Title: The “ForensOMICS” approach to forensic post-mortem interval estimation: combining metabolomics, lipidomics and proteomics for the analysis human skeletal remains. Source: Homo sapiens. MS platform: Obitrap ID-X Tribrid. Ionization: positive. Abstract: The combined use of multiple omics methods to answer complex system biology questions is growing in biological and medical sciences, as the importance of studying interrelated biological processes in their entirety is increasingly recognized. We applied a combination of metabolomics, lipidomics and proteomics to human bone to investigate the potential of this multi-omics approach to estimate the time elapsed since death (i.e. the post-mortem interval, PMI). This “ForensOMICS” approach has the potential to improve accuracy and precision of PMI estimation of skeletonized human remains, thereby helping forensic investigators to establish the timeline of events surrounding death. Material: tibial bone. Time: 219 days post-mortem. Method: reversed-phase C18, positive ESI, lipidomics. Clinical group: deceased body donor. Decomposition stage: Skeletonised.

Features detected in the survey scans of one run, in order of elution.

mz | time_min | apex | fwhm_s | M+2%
811.707 | 10.53 | 1.8e5 | 6 | -
938.734 | 10.55 | 8.1e5 | 5 | 23
890.778 | 10.55 | 8.0e5 | 12 | -
919.813 | 10.55 | 5.1e5 | 11 | -
1082.324 | 10.55 | 2.9e5 | 3 | 76
713.653 | 10.55 | 2.7e5 | 7 | -
886.757 | 10.55 | 2.6e5 | 4 | -
969.756 | 10.55 | 2.5e5 | 4 | -
896.736 | 10.55 | 2.4e5 | 6 | -
696.592 | 10.55 | 2.2e5 | 3 | -
820.659 | 10.55 | 2.2e5 | 10 | -
962.840 | 10.55 | 1.9e5 | 9 | -
651.789 | 10.55 | 1.8e5 | 3 | -
848.689 | 10.55 | 1.8e5 | 7 | -
767.730 | 10.55 | 1.7e5 | 3 | -
849.693 | 10.55 | 1.6e5 | 3 | -
916.794 | 10.56 | 6.9e5 | 15 | -
944.825 | 10.56 | 5.8e5 | 12 | -
573.607 | 10.56 | 4.0e5 | 4 | -
921.690 | 10.56 | 2.9e5 | 4 | -
574.611 | 10.56 | 2.5e5 | 4 | -
641.776 | 10.56 | 2.3e5 | 8 | -
805.571 | 10.56 | 1.9e5 | 15 | -
779.047 | 10.56 | 1.8e5 | 6 | -
531.386 | 10.56 | 1.8e5 | 14 | -
602.943 | 10.56 | 1.7e5 | 11 | -
539.718 | 10.56 | 1.7e5 | 23 | -
895.734 | 10.57 | 1.9e5 | 10 | -
582.560 | 10.58 | 2.4e5 | 4 | -
917.797 | 10.58 | 6.3e5 | 12 | -
583.075 | 10.58 | 3.8e5 | 3 | -
862.747 | 10.58 | 2.0e5 | 21 | -
921.749 | 10.58 | 2.0e5 | 7 | -
968.164 | 10.58 | 2.0e5 | 6 | -
678.675 | 10.60 | 2.6e5 | 6 | -
793.611 | 10.61 | 5.6e5 | 6 | -
685.554 | 10.61 | 3.3e5 | 7 | -
707.602 | 10.61 | 1.8e5 | 4 | -
832.701 | 10.62 | 2.4e5 | 6 | -
746.525 | 10.62 | 2.1e5 | 15 | -
785.785 | 10.62 | 2.0e5 | 5 | -
525.043 | 10.62 | 1.7e5 | 7 | -
796.737 | 10.65 | 3.3e5 | 5 | -
666.466 | 10.65 | 2.2e5 | 5 | -
795.627 | 10.66 | 7.5e5 | 4 | -
541.450 | 10.66 | 4.3e5 | 8 | -
674.641 | 10.66 | 3.2e5 | 5 | -
1097.794 | 10.66 | 2.2e5 | 7 | -
854.696 | 10.66 | 2.2e5 | 2 | -
728.668 | 10.66 | 2.0e5 | 4 | -
946.652 | 10.66 | 1.9e5 | 4 | -
837.732 | 10.66 | 1.8e5 | 3 | -
736.658 | 10.66 | 1.8e5 | 8 | -
1126.827 | 10.66 | 1.7e5 | 26 | -
839.664 | 10.67 | 2.9e5 | 4 | -
698.590 | 10.67 | 2.1e5 | 4 | -
680.805 | 10.67 | 1.7e5 | 10 | -
520.451 | 10.68 | 3.0e5 | 5 | -
1052.831 | 10.69 | 3.8e5 | 4 | -
870.756 | 10.69 | 6.1e5 | 7 | -
822.752 | 10.69 | 3.8e5 | 4 | -
843.695 | 10.69 | 3.0e5 | 4 | -
968.165 | 10.69 | 2.8e5 | 2 | -
726.696 | 10.69 | 2.8e5 | 6 | -
900.774 | 10.69 | 2.5e5 | 6 | -
642.111 | 10.69 | 2.1e5 | 10 | -
748.569 | 10.69 | 1.8e5 | 45 | -
583.744 | 10.69 | 1.7e5 | 7 | -
994.749 | 10.69 | 1.7e5 | 8 | -
608.098 | 10.69 | 1.6e5 | 7 | -
469.862 | 10.70 | 2.0e5 | 20 | -
893.779 | 10.70 | 2.0e5 | 2 | -
780.743 | 10.72 | 3.2e5 | 6 | -
646.649 | 10.74 | 3.2e5 | 6 | -
705.513 | 10.74 | 2.6e5 | 8 | -
686.642 | 10.74 | 2.6e5 | 5 | -
859.102 | 10.74 | 2.5e5 | 12 | -
867.781 | 10.74 | 1.8e5 | 17 | -
694.670 | 10.74 | 1.7e5 | 5 | -
888.763 | 10.75 | 3.4e5 | 8 | -
914.778 | 10.75 | 3.2e5 | 10 | -
943.813 | 10.75 | 2.8e5 | 11 | -
829.705 | 10.75 | 2.8e5 | 6 | -
1148.874 | 10.75 | 1.9e5 | 5 | -
771.552 | 10.75 | 1.8e5 | 8 | -
931.634 | 10.75 | 1.6e5 | 6 | -
942.810 | 10.78 | 3.4e5 | 14 | -
889.767 | 10.78 | 2.0e5 | 12 | -
379.361 | 10.78 | 1.8e5 | 24 | -
915.781 | 10.78 | 1.8e5 | 13 | -
469.862 | 10.78 | 1.7e5 | 5 | -
383.331 | 10.79 | 5.3e5 | 3 | -
679.602 | 10.79 | 1.9e5 | 2 | -
520.332 | 10.79 | 1.7e5 | 12 | -
894.806 | 10.82 | 3.9e5 | 14 | -
766.727 | 10.82 | 1.9e5 | 7 | -
470.350 | 10.83 | 3.1e5 | 7 | -
666.639 | 10.83 | 1.8e5 | 6 | -
1004.840 | 10.83 | 1.7e5 | 11 | -
1158.343 | 10.83 | 1.6e5 | 5 | -
683.666 | 10.84 | 1.9e5 | 4 | -
967.662 | 10.84 | 1.8e5 | 10 | -
792.743 | 10.85 | 5.4e5 | 5 | -
884.772 | 10.85 | 3.7e5 | 7 | -
534.503 | 10.86 | 6.1e5 | 9 | -
1157.345 | 10.86 | 2.0e5 | 5 | -
895.812 | 10.86 | 1.7e5 | 18 | -
936.799 | 10.87 | 5.5e5 | 13 | 29
716.550 | 10.88 | 6.6e5 | 7 | -
712.658 | 10.88 | 6.3e5 | 5 | 15
908.769 | 10.88 | 3.2e5 | 9 | -
897.750 | 10.88 | 2.5e5 | 14 | -
810.754 | 10.88 | 1.8e5 | 5 | -
840.704 | 10.88 | 1.8e5 | 5 | -
888.610 | 10.88 | 1.7e5 | 3 | -
804.603 | 10.88 | 1.6e5 | 2 | -
715.544 | 10.89 | 6.9e5 | 5 | -
923.764 | 10.89 | 2.4e5 | 6 | -
665.585 | 10.89 | 1.9e5 | 6 | -
710.644 | 10.90 | 5.0e5 | 7 | -
710.701 | 10.92 | 1.9e5 | 6 | -
883.705 | 10.92 | 1.9e5 | 5 | -
508.457 | 10.92 | 1.7e5 | 11 | -
839.700 | 10.93 | 1.8e5 | 8 | -
946.840 | 10.93 | 7.1e5 | 11 | -
890.778 | 10.94 | 8.0e5 | 14 | -
740.712 | 10.94 | 4.4e5 | 3 | -
896.789 | 10.94 | 3.5e5 | 5 | -
688.623 | 10.94 | 2.9e5 | 3 | -
666.675 | 10.94 | 2.8e5 | 7 | -
820.716 | 10.94 | 2.3e5 | 6 | -
924.766 | 10.94 | 2.2e5 | 4 | -
378.330 | 10.94 | 2.2e5 | 10 | -
909.621 | 10.94 | 2.1e5 | 25 | -
895.734 | 10.94 | 2.1e5 | 7 | -
794.758 | 10.94 | 2.1e5 | 9 | -
636.665 | 10.94 | 1.9e5 | 4 | -
1162.889 | 10.94 | 1.8e5 | 3 | -
842.742 | 10.94 | 1.8e5 | 4 | -
686.590 | 10.96 | 1.9e5 | 6 | -
767.693 | 10.96 | 1.7e5 | 7 | -
868.757 | 10.97 | 2.5e5 | 5 | -
569.069 | 10.97 | 1.9e5 | 40 | -
864.763 | 10.99 | 4.8e5 | 11 | -
766.690 | 10.99 | 2.6e5 | 9 | -
514.375 | 10.99 | 2.1e5 | 10 | -
519.711 | 10.99 | 2.0e5 | 12 | -
1082.802 | 10.99 | 2.0e5 | 10 | -
866.598 | 10.99 | 2.0e5 | 18 | -
994.747 | 10.99 | 1.7e5 | 5 | -
944.826 | 11.00 | 6.4e5 | 13 | -
678.675 | 11.00 | 6.3e5 | 5 | -
764.675 | 11.00 | 3.4e5 | 11 | -
738.660 | 11.00 | 2.8e5 | 7 | -
813.722 | 11.00 | 2.5e5 | 4 | -
916.794 | 11.01 | 6.8e5 | 10 | -
792.705 | 11.01 | 3.6e5 | 9 | -
891.741 | 11.01 | 2.7e5 | 6 | -
696.574 | 11.01 | 2.2e5 | 5 | -
866.777 | 11.01 | 2.2e5 | 26 | -
484.381 | 11.01 | 1.6e5 | 33 | -
727.526 | 11.01 | 1.6e5 | 21 | -
780.743 | 11.04 | 3.7e5 | 5 | -
622.772 | 11.04 | 1.8e5 | 5 | -
651.534 | 11.06 | 2.2e5 | 4 | -
883.705 | 11.06 | 1.7e5 | 5 | -
1018.855 | 11.07 | 2.5e5 | 6 | -
806.759 | 11.07 | 2.0e5 | 5 | -
878.759 | 11.08 | 3.1e5 | 4 | -
827.701 | 11.08 | 2.6e5 | 5 | -
815.690 | 11.10 | 4.6e5 | 5 | -
590.565 | 11.10 | 2.6e5 | 7 | -
734.586 | 11.10 | 2.4e5 | 5 | -
814.689 | 11.11 | 2.6e5 | 5 | -
716.690 | 11.11 | 2.2e5 | 4 | -
706.706 | 11.11 | 2.0e5 | 3 | -
813.685 | 11.12 | 2.7e5 | 6 | -
717.558 | 11.13 | 7.9e5 | 7 | 22
908.649 | 11.13 | 1.6e5 | 13 | -
934.784 | 11.14 | 2.6e5 | 6 | -
889.724 | 11.15 | 3.8e5 | 6 | -
680.690 | 11.17 | 4.2e5 | 5 | -
790.691 | 11.17 | 2.6e5 | 14 | -
781.709 | 11.17 | 1.8e5 | 8 | -
470.852 | 11.17 | 1.7e5 | 28 | -
367.336 | 11.17 | 4.4e5 | 5 | -
861.671 | 11.18 | 7.3e5 | 7 | -
873.731 | 11.18 | 6.4e5 | 8 | -
724.717 | 11.18 | 4.4e5 | 5 | -
937.802 | 11.18 | 4.3e5 | 8 | -
887.608 | 11.18 | 3.8e5 | 3 | -
922.664 | 11.18 | 3.8e5 | 2 | -
1096.790 | 11.18 | 3.8e5 | 14 | -
817.642 | 11.18 | 3.6e5 | 3 | -
835.618 | 11.18 | 3.2e5 | 6 | -
554.462 | 11.18 | 2.9e5 | 7 | -
966.789 | 11.18 | 2.8e5 | 4 | -
554.425 | 11.18 | 2.8e5 | 17 | -
866.777 | 11.18 | 2.6e5 | 9 | -
749.693 | 11.18 | 2.4e5 | 5 | -
